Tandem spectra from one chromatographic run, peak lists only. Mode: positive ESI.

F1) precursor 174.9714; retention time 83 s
138.9628=1.00 155.9782=0.32 156.9659=0.59 157.9732=0.24

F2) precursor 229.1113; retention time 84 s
99.9857=0.17 116.0688=0.13 181.0239=0.13 183.1124=1.00 212.9742=0.12

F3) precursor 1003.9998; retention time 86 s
474.9456=0.12 588.9200=0.12 700.7344=0.14 702.7217=0.08 771.5515=0.04 835.8561=0.16 878.4560=0.17 901.6304=0.19 922.0203=0.08 923.6370=0.09 935.5856=0.12 943.9887=1.00 944.9717=0.05 945.0233=0.10 945.5015=0.07 946.9984=0.15

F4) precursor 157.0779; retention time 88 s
84.9645=0.80 102.9679=0.71 138.9979=0.76 142.9833=1.00 153.9125=0.15

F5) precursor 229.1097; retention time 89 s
84.0412=0.97 155.0012=0.95 170.9624=0.92 183.1106=1.00 184.1214=0.99 188.0460=0.27 206.9967=0.86 211.8919=0.67

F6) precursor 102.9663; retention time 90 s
79.0148=0.49 84.9638=0.35 88.0193=0.54 97.0274=1.00

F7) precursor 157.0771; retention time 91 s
132.1189=0.18 138.9899=0.69 142.9822=0.67 146.9865=1.00 150.0418=0.71

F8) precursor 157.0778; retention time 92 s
98.0585=0.40 134.9799=0.39 146.0638=0.27 157.0797=1.00

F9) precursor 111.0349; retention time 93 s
74.9738=0.45 88.0245=1.00 93.9254=0.14 97.0260=0.51 100.0357=0.45 105.0286=0.06

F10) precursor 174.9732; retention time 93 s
98.0154=0.27 105.0290=0.12 139.9686=0.29 156.9689=0.29 158.0083=0.23 174.9747=1.00

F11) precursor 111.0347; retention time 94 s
79.0167=0.67 88.0224=1.00 91.9169=0.27 93.9686=0.11 97.0281=0.89

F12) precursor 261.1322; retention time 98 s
132.1042=0.12 180.9316=0.15 198.1125=0.15 208.9961=0.15 216.1352=0.10 220.9563=0.12 244.1109=0.14 261.1358=1.00

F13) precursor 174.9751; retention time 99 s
115.0362=0.60 116.0095=0.90 146.0234=0.80 146.0812=0.76 153.0015=0.69 156.9663=1.00 157.9957=0.81

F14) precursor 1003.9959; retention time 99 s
299.9232=0.12 321.9374=0.08 325.0789=0.06 373.4320=0.03 413.1335=0.13 508.8336=0.12 509.8896=0.07 636.7259=0.08 677.9603=0.06 771.6600=0.11 780.7611=0.12 789.0981=0.08 789.9646=0.10 810.9778=0.07 816.0452=0.03 816.4081=0.14 861.2225=0.15 867.9796=0.10 943.8359=0.06 943.9937=1.00 944.1305=0.03 944.9806=0.09 946.0034=0.08

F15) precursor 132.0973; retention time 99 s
86.0976=0.26 112.9912=0.10 113.9678=0.37 132.1009=1.00

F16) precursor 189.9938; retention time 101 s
84.9572=0.41 125.9827=0.24 129.0475=0.07 131.0008=0.19 144.0003=0.43 144.9584=0.06 152.9540=0.41 162.0056=1.00 165.7966=0.03 170.9667=0.44

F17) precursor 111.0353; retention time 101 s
79.0165=0.38 81.5167=0.19 90.5258=0.38 91.0241=0.22 97.0284=0.25 98.5111=0.73 99.5306=1.00 100.3469=0.04 105.8089=0.07

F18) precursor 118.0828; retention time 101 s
118.0847=1.00 118.3179=0.04

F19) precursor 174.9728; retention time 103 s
116.9794=0.26 138.9658=0.31 152.9964=0.38 156.9557=0.61 157.9727=0.44 158.0042=1.00 160.1149=0.09

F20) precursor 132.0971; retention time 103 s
86.0920=0.74 113.9608=1.00 113.9854=0.98 115.1554=0.10

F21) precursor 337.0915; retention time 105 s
130.9954=0.88 234.8331=0.98 254.8765=0.36 284.8877=1.00 290.8940=0.72 291.9012=0.60 296.9156=0.96 310.9101=0.76 320.9001=0.65

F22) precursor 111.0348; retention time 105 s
81.2258=0.04 81.5215=0.26 87.0419=0.24 88.0223=0.45 90.5261=0.97 98.5124=0.36 99.5136=0.19 99.5305=1.00 100.3161=0.07 108.5330=0.12 108.5923=0.04 108.6102=0.11 108.7778=0.04

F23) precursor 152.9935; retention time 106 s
97.0021=0.82 126.0564=1.00 128.1499=0.19

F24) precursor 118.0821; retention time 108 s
99.0420=0.21 118.0854=1.00

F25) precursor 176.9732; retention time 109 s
90.9474=0.55 113.0341=0.87 140.9601=0.64 150.0145=0.98 152.9407=0.52 158.9550=0.61 158.9927=0.37 159.9694=1.00

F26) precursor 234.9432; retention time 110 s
115.0021=0.61 146.9753=0.72 189.0415=0.62 209.0914=0.63 215.9177=0.61 216.9501=1.00 233.0075=0.44

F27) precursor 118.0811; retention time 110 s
117.9621=0.08 118.0305=0.39 118.0488=0.35 118.0845=1.00

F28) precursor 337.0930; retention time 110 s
101.0540=0.10 141.0119=0.39 241.1929=0.46 245.0110=0.30 253.9184=0.31 259.9745=0.75 261.0912=0.37 269.2942=0.27 331.2078=0.40 334.9653=0.33 335.1678=1.00

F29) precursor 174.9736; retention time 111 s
138.9581=1.00 156.9740=0.95 157.8520=0.40 157.9962=0.52

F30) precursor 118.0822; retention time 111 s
118.0351=0.18 118.0865=1.00

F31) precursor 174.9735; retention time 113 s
125.0066=0.54 156.9704=1.00

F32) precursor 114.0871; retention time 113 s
114.0557=0.14 114.0929=1.00 114.1250=0.25

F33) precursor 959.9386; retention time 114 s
329.0982=0.50 339.9374=0.70 341.1594=0.62 407.0660=0.70 515.8362=0.43 602.5674=0.61 728.0663=0.44 738.8028=0.62 752.9355=1.00 765.7287=0.50 796.6832=0.58 827.5880=0.93 842.6460=0.67 853.6684=0.34 870.6790=0.32 949.9650=0.79 957.0958=0.55 957.3203=0.23 957.9875=0.64

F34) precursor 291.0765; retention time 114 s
84.9606=0.12 123.0411=0.47 139.0398=1.00 140.0456=0.06 147.0543=0.12 161.0614=0.19 165.0511=0.40 176.8413=0.02 189.0568=0.09 207.0735=0.14 233.8985=0.10 238.8772=0.13 254.9243=0.19 259.1049=0.08 266.9100=0.09 272.9161=0.23 273.1555=0.06 285.9217=0.14 289.1254=0.12

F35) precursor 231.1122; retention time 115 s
148.9681=0.62 195.9119=0.61 212.9867=0.73 213.9713=0.76 224.9958=1.00

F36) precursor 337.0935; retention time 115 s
101.0590=0.11 227.1858=0.06 267.8985=0.10 268.2696=0.02 274.8756=0.08 277.0934=0.14 310.9168=0.09 312.7128=0.08 312.8719=0.06 318.8789=0.04 320.2856=0.09 327.1585=0.12 335.1691=1.00 335.2365=0.10

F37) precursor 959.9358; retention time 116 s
345.9399=0.15 350.7155=0.15 400.9426=0.79 453.3600=0.53 561.2743=0.12 623.0256=0.36 644.8755=0.15 661.8275=0.92 713.9615=0.37 722.7184=0.92 732.8633=0.77 768.7560=0.20 777.6110=0.32 797.7256=0.30 922.0242=0.55 922.6389=0.38 940.9865=0.50 941.4999=0.45 952.2428=0.38 953.1284=0.17 953.5134=0.22 957.9890=1.00

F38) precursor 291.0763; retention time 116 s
119.0451=0.14 123.0435=0.26 137.0588=0.15 139.0378=1.00 139.1400=0.04 147.0477=0.19 153.0626=0.14 161.0654=0.18 165.0546=0.71 166.0578=0.13 177.0534=0.15 188.0640=0.11 189.0543=0.12 196.2491=0.04 207.0657=0.17 220.9035=0.09 251.0027=0.11 255.0038=0.16 275.0736=0.10

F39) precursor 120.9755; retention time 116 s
84.9580=1.00 88.0238=0.16 102.9786=0.27 120.9792=0.09

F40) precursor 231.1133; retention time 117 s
116.0012=0.30 139.0375=0.62 144.9987=0.74 154.1097=0.76 167.0689=0.76 172.9900=0.68 175.9879=0.62 182.0069=0.83 208.9258=0.49 208.9774=0.46 211.0413=1.00

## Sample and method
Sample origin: Homo sapiens
Mass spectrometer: maXis
Method: C18 reverse phase, ESI positive, maXis
Clinical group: healthy
Extract: ethanol-water 1:1
Material: facial skin swab
Project: Shiseido skin samples
MassIVE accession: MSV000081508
